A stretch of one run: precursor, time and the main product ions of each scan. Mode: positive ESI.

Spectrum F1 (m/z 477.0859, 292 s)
[
	m/z = 477.082; intensity = 999
	m/z = 475.089; intensity = 800
	m/z = 139.087; intensity = 246
	m/z = 415.224; intensity = 152
	m/z = 433.215; intensity = 152
	m/z = 169.065; intensity = 125
	m/z = 475.393; intensity = 119
	m/z = 384.797; intensity = 114
	m/z = 396.472; intensity = 114
	m/z = 397.221; intensity = 114
]

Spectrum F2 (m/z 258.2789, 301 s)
[
	m/z = 258.280; intensity = 999
	m/z = 179.961; intensity = 160
	m/z = 256.294; intensity = 83
	m/z = 162.973; intensity = 80
	m/z = 256.263; intensity = 59
	m/z = 186.025; intensity = 57
	m/z = 204.133; intensity = 54
	m/z = 202.193; intensity = 53
	m/z = 197.025; intensity = 51
	m/z = 222.025; intensity = 50
]

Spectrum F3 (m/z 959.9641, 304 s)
[
	m/z = 959.967; intensity = 999
	m/z = 958.001; intensity = 96
	m/z = 909.042; intensity = 82
	m/z = 870.639; intensity = 81
	m/z = 788.754; intensity = 68
	m/z = 953.227; intensity = 67
	m/z = 678.154; intensity = 65
	m/z = 841.114; intensity = 65
	m/z = 910.639; intensity = 65
	m/z = 347.177; intensity = 64
]

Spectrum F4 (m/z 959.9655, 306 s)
[
	m/z = 959.966; intensity = 999
	m/z = 430.925; intensity = 125
	m/z = 763.868; intensity = 93
	m/z = 883.222; intensity = 93
	m/z = 746.841; intensity = 92
	m/z = 803.709; intensity = 92
	m/z = 216.927; intensity = 90
	m/z = 133.103; intensity = 89
	m/z = 395.917; intensity = 80
	m/z = 806.878; intensity = 79
]

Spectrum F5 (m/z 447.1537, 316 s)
[
	m/z = 445.156; intensity = 999
	m/z = 447.155; intensity = 889
	m/z = 139.086; intensity = 363
	m/z = 317.215; intensity = 96
	m/z = 188.156; intensity = 90
	m/z = 428.009; intensity = 87
	m/z = 388.123; intensity = 84
	m/z = 406.178; intensity = 84
	m/z = 349.878; intensity = 83
	m/z = 141.069; intensity = 81
]

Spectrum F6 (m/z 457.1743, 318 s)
[
	m/z = 455.178; intensity = 999
	m/z = 457.174; intensity = 580
	m/z = 149.107; intensity = 179
	m/z = 455.308; intensity = 172
	m/z = 105.068; intensity = 161
	m/z = 419.206; intensity = 155
	m/z = 454.304; intensity = 155
	m/z = 414.190; intensity = 129
	m/z = 181.139; intensity = 120
	m/z = 150.097; intensity = 100
]

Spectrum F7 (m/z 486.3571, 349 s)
[
	m/z = 486.358; intensity = 999
	m/z = 124.113; intensity = 155
	m/z = 233.151; intensity = 142
	m/z = 484.113; intensity = 129
	m/z = 483.113; intensity = 104
	m/z = 166.051; intensity = 101
	m/z = 468.341; intensity = 89
	m/z = 139.083; intensity = 78
	m/z = 407.181; intensity = 62
	m/z = 248.201; intensity = 60
]

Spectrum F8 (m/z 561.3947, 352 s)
[
	m/z = 561.399; intensity = 999
	m/z = 559.384; intensity = 197
	m/z = 443.694; intensity = 105
	m/z = 223.186; intensity = 99
	m/z = 152.002; intensity = 97
	m/z = 300.918; intensity = 92
	m/z = 453.893; intensity = 85
	m/z = 537.485; intensity = 85
	m/z = 279.152; intensity = 84
	m/z = 549.306; intensity = 84
]

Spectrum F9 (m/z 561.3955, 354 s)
[
	m/z = 561.396; intensity = 999
	m/z = 528.491; intensity = 120
	m/z = 559.386; intensity = 75
	m/z = 519.494; intensity = 64
	m/z = 543.152; intensity = 42
	m/z = 263.128; intensity = 42
	m/z = 559.186; intensity = 40
	m/z = 416.233; intensity = 39
	m/z = 514.184; intensity = 38
	m/z = 521.485; intensity = 38
]

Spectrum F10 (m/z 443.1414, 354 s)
[
	m/z = 443.138; intensity = 999
	m/z = 137.068; intensity = 260
	m/z = 407.167; intensity = 206
	m/z = 441.123; intensity = 206
	m/z = 441.294; intensity = 195
	m/z = 440.102; intensity = 129
	m/z = 424.250; intensity = 116
	m/z = 131.080; intensity = 113
	m/z = 136.967; intensity = 113
	m/z = 345.262; intensity = 113
]

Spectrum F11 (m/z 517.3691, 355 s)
[
	m/z = 517.370; intensity = 999
	m/z = 515.364; intensity = 120
	m/z = 340.240; intensity = 90
	m/z = 126.057; intensity = 82
	m/z = 301.219; intensity = 82
	m/z = 196.093; intensity = 77
	m/z = 406.120; intensity = 77
	m/z = 455.055; intensity = 72
	m/z = 462.147; intensity = 71
	m/z = 483.249; intensity = 71
]

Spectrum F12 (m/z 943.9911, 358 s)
[
	m/z = 943.990; intensity = 999
	m/z = 725.341; intensity = 203
	m/z = 675.304; intensity = 170
	m/z = 453.155; intensity = 147
	m/z = 707.330; intensity = 136
	m/z = 908.432; intensity = 109
	m/z = 726.343; intensity = 105
	m/z = 523.149; intensity = 90
	m/z = 709.825; intensity = 90
	m/z = 239.035; intensity = 89
]

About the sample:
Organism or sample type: Cyanobacteria
Acquired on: maXis
Preparation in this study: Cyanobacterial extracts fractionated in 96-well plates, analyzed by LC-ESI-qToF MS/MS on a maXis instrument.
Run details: method: LC-ESI-qToF MS/MS, maXis
Title: Cyanobacteria
